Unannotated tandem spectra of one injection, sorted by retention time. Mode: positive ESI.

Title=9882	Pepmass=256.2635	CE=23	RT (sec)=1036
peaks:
256.2632, 999
256.1851, 9
END

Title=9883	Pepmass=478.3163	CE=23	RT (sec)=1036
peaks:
407.6668, 999
141.0271, 886
155.9441, 868
188.8389, 834
END

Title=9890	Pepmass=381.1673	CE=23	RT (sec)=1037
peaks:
381.1671, 999
315.9939, 5
END

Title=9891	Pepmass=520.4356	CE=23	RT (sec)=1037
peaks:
292.2079, 999
89.1070, 974
86.8941, 901
144.1714, 887
349.0015, 829
END

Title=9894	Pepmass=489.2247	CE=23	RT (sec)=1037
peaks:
489.2246, 999
433.2504, 15
377.1884, 10
463.6973, 6
85.9639, 6
122.0426, 5
136.8261, 5
END

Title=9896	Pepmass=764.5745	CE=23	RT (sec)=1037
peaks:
102.1277, 999
663.4553, 243
607.3931, 128
361.3385, 49
85.1013, 48
612.9370, 42
297.7174, 40
END

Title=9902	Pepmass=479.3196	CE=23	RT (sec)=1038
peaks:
465.7971, 999
55.0173, 851
430.3769, 840
325.6612, 782
293.9694, 730
END

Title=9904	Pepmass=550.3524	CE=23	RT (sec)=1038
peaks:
193.1572, 999
425.4400, 938
80.0238, 879
309.8409, 879
418.3643, 879
END

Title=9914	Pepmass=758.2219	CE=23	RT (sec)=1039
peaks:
299.0618, 999
503.1071, 551
429.0892, 529
415.0367, 450
355.0699, 430
359.0292, 423
281.0508, 340
239.0944, 176
221.0845, 155
149.0452, 129
341.0193, 108
758.2214, 92
225.0429, 92
295.1048, 67
167.0558, 58
624.7126, 42
369.1210, 41
460.8715, 40
END

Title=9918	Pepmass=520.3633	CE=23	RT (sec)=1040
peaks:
116.3182, 999
102.6673, 920
97.1466, 899
108.6187, 819
123.0372, 811
318.5052, 799
69.0426, 790
105.4897, 779
END

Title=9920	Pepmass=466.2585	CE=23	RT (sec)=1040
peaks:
381.1674, 999
107.9670, 650
453.3316, 576
422.3622, 553
402.6930, 486
58.9341, 484
95.1203, 472
428.2235, 460
125.8882, 460
355.1930, 435
175.7837, 410
END

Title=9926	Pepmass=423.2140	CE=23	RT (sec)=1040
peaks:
423.2140, 999
89.0596, 15
133.0857, 14
315.7516, 8
386.6868, 7
124.8282, 7
END

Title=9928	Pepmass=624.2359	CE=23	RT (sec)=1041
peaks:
279.0978, 999
299.7161, 908
234.0744, 880
END

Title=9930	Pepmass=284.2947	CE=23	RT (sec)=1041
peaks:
284.2947, 999
END

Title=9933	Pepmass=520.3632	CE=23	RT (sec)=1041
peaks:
277.1198, 999
328.8992, 949
67.0209, 943
89.0938, 940
281.0516, 868
240.2864, 860
188.0500, 807
492.1138, 796
END

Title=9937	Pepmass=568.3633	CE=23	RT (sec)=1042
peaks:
483.2708, 999
107.9668, 241
485.7265, 209
86.0117, 206
420.8163, 206
115.9511, 195
245.0316, 192
452.4075, 187
406.9965, 186
249.9140, 185
90.8867, 180
353.3162, 167
END

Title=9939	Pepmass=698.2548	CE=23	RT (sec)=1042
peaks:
102.1277, 999
509.4571, 311
295.1029, 311
537.4896, 232
369.1227, 227
397.3320, 205
239.0954, 196
221.0841, 127
453.3929, 125
481.4255, 115
324.8883, 98
299.0627, 94
77.9332, 91
348.3093, 87
END

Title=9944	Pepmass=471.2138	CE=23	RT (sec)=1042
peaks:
471.2142, 999
284.0771, 22
425.8568, 22
END

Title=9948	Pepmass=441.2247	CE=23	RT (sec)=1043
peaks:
441.2246, 999
441.2975, 53
441.1910, 48
END

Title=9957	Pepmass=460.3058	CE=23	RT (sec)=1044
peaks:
180.8570, 999
73.0274, 967
139.0073, 902
END

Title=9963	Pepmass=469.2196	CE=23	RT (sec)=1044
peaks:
469.2191, 999
160.1857, 24
316.0431, 24
327.0794, 22
215.0470, 20
223.2508, 19
END

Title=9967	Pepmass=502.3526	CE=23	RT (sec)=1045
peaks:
299.0619, 999
281.0526, 492
190.0687, 442
381.3464, 398
460.0193, 387
58.0230, 368
168.9595, 341
END

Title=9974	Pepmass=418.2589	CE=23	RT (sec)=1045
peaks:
418.2595, 999
112.1539, 765
126.1581, 714
88.9872, 702
133.8555, 685
END

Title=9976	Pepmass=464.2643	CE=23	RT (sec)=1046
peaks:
374.3356, 999
170.8472, 975
371.7233, 940
405.2711, 940
138.0227, 935
218.2014, 926
END

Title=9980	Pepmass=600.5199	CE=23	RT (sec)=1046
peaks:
428.2201, 999
89.0597, 934
132.1639, 711
133.8398, 707
97.9751, 684
END

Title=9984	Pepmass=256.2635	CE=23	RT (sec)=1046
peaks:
256.2632, 999
256.1859, 9
END

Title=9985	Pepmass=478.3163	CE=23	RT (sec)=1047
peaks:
88.4345, 999
86.8615, 949
84.5710, 871
474.3619, 871
365.9626, 863
89.1961, 832
163.4246, 774
END

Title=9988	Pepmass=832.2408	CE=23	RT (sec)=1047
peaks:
355.0695, 999
299.0618, 280
415.0387, 177
221.0847, 161
239.0947, 158
429.0876, 158
359.0291, 130
281.0515, 127
149.0454, 107
503.1112, 91
101.0632, 85
274.7708, 72
779.8501, 70
129.9063, 68
295.1013, 66
503.9769, 66
331.2829, 66
435.1475, 65
272.3260, 64
123.8961, 64
341.0152, 64
176.2266, 64
END

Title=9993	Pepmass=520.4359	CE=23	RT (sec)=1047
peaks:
300.0631, 999
131.9342, 743
277.2126, 658
END

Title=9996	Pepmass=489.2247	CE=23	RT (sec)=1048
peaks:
489.2246, 999
433.2513, 13
202.0659, 9
377.1869, 7
400.9864, 7
267.7589, 6
163.0740, 6
END

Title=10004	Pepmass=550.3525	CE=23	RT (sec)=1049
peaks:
349.7540, 999
93.0300, 946
238.2181, 929
72.0659, 795
END

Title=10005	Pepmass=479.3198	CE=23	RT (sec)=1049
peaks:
105.0206, 999
197.1973, 954
71.0395, 951
314.7350, 933
98.0298, 869
147.8253, 842
END

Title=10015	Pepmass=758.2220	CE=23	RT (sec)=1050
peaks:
299.0615, 999
503.1075, 769
429.0883, 666
355.0699, 454
415.0357, 430
281.0508, 412
359.0287, 381
239.0947, 266
221.0845, 211
225.0439, 146
149.0451, 118
167.0556, 117
341.0184, 105
758.2197, 100
295.1031, 90
746.5485, 42
315.0557, 41
END

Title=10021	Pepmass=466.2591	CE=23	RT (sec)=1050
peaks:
381.1685, 999
107.9668, 918
270.8740, 620
65.0158, 576
72.9366, 558
155.8364, 516
54.0656, 506
END

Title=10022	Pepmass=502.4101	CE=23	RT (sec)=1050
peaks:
299.0616, 999
281.0516, 460
415.0369, 376
209.7805, 313
364.3245, 281
433.7742, 258
398.1322, 250
279.1818, 244
61.0694, 243
260.7646, 232
57.0811, 227
END

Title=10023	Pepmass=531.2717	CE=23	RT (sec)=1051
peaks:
531.2711, 999
370.3020, 32
318.3676, 26
444.0734, 25
64.8845, 23
242.7631, 22
369.0275, 20
END

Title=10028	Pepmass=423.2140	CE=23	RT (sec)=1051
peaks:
423.2139, 999
89.0596, 15
133.0862, 14
101.1361, 9
157.9674, 8
57.0123, 8
END

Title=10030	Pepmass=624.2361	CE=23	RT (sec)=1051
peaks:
295.1035, 999
465.4741, 848
473.8578, 712
434.6585, 701
233.8301, 701
END

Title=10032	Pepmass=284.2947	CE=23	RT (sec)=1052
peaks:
284.2945, 999
END

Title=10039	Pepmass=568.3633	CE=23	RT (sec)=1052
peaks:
483.2707, 999
416.6908, 207
182.8179, 178
393.0505, 173
550.4514, 172
END

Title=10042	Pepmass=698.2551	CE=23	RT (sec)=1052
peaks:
102.1277, 999
295.1032, 624
537.4882, 439
509.4565, 418
239.0949, 386
221.0846, 302
453.3931, 226
397.3321, 207
236.0339, 168
369.1223, 161
238.9015, 157
168.2128, 156
121.8620, 154
END

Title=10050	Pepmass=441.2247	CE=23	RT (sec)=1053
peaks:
441.2241, 999
441.2972, 54
441.1907, 49
END

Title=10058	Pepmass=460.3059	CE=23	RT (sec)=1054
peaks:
82.9449, 999
64.0859, 874
165.9498, 787
290.1922, 763
68.0075, 754
203.1688, 739
294.8817, 709
426.9089, 702
412.4517, 701
393.2643, 639
END

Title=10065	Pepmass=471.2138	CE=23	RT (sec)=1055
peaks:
471.2141, 999
202.0655, 36
330.9514, 23
54.0663, 20
END

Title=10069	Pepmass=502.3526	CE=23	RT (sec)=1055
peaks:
299.0619, 999
415.0374, 887
281.0511, 722
163.8190, 493
436.3008, 410
261.8170, 407
60.0617, 400
56.9011, 396
END

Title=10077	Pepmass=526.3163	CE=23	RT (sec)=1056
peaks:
441.2246, 999
107.9668, 168
327.2008, 161
89.0599, 98
324.0322, 81
59.9238, 71
363.0605, 69
123.0283, 67
459.0670, 67
147.8209, 66
END

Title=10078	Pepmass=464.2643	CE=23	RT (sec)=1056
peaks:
316.5998, 999
301.5830, 971
57.8686, 876
65.7887, 799
101.5757, 792
54.9457, 752
228.6224, 749
END

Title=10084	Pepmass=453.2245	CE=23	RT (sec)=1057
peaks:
453.2247, 999
81.0699, 64
155.1431, 61
95.0855, 54
71.0855, 40
183.1741, 35
211.2052, 29
85.9118, 28
89.0598, 27
83.0859, 26
113.9432, 25
354.8846, 24
140.9921, 23
END

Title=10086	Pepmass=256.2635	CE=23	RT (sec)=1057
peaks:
256.2632, 999
256.1850, 7
END

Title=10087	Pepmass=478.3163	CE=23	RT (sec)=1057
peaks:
176.2053, 999
334.1605, 819
89.9528, 794
358.8289, 782
335.1755, 778
150.0449, 744
282.2313, 728
112.8667, 725
237.2634, 716
296.2268, 651
END

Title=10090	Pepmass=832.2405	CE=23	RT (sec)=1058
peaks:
355.0692, 999
356.0714, 666
299.0623, 272
281.0526, 251
221.0850, 224
373.0821, 179
359.0273, 170
295.0016, 163
300.0626, 150
108.8657, 142
END

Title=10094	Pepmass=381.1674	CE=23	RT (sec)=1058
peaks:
381.1671, 999
134.8924, 5
END

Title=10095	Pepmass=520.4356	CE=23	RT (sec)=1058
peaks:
67.9667, 999
201.8372, 940
232.1670, 917
260.2117, 885
END

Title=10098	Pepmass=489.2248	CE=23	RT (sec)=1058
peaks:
489.2245, 999
433.2498, 12
377.1872, 7
END

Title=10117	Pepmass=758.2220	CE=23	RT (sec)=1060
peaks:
299.0617, 999
429.0885, 613
503.1075, 546
355.0698, 458
359.0284, 359
415.0362, 355
281.0506, 349
239.0954, 153
221.0844, 135
149.0451, 111
225.0427, 97
295.1031, 94
341.0178, 94
758.2252, 78
167.0556, 75
369.1205, 53
91.0575, 51
563.0759, 46
430.0938, 44
475.0045, 43
END

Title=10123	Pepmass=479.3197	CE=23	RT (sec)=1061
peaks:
427.0076, 999
414.2409, 942
52.9445, 915
86.0247, 887
103.9987, 882
301.3644, 791
88.9871, 771
202.8048, 770
294.7904, 768
END

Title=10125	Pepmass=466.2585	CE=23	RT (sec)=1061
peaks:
381.1671, 999
107.9665, 586
145.8641, 493
135.8874, 482
237.9801, 452
97.0068, 446
END

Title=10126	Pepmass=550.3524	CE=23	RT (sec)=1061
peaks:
244.7925, 999
412.0204, 978
103.9320, 903
166.1342, 883
424.9490, 857
63.0024, 765
398.7487, 758
178.8597, 754
139.9754, 728
END

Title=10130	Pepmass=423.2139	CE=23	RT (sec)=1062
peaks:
423.2139, 999
89.0596, 16
244.2849, 10
335.3693, 9
331.9999, 8
225.1673, 8
325.0445, 8
97.1121, 7
END

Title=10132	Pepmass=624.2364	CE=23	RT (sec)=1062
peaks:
99.0820, 999
203.0062, 986
73.9531, 954
126.9619, 945
85.9167, 903
540.2697, 869
116.0804, 855
329.2395, 845
END

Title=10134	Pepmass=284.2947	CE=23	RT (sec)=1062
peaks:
284.2947, 999
END

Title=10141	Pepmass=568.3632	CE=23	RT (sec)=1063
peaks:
483.2739, 999
208.9122, 202
76.9315, 192
61.9038, 187
264.0619, 169
END

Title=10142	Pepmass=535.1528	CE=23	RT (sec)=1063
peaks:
299.0612, 999
303.8560, 592
161.9993, 522
205.1231, 509
493.2563, 506
369.2990, 489
518.1874, 476
181.1678, 469
214.2540, 467
282.8510, 457
305.0889, 449
END

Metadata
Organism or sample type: Homo sapiens
Mass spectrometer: Thermo Orbitrap Exploris 240
Treatment: mock infection
Strain: HFF-hTERT fibroblasts
Material: cultured fibroblast cells
Time: 48 hours post infection
Sample: infection status: Uninfected
Title: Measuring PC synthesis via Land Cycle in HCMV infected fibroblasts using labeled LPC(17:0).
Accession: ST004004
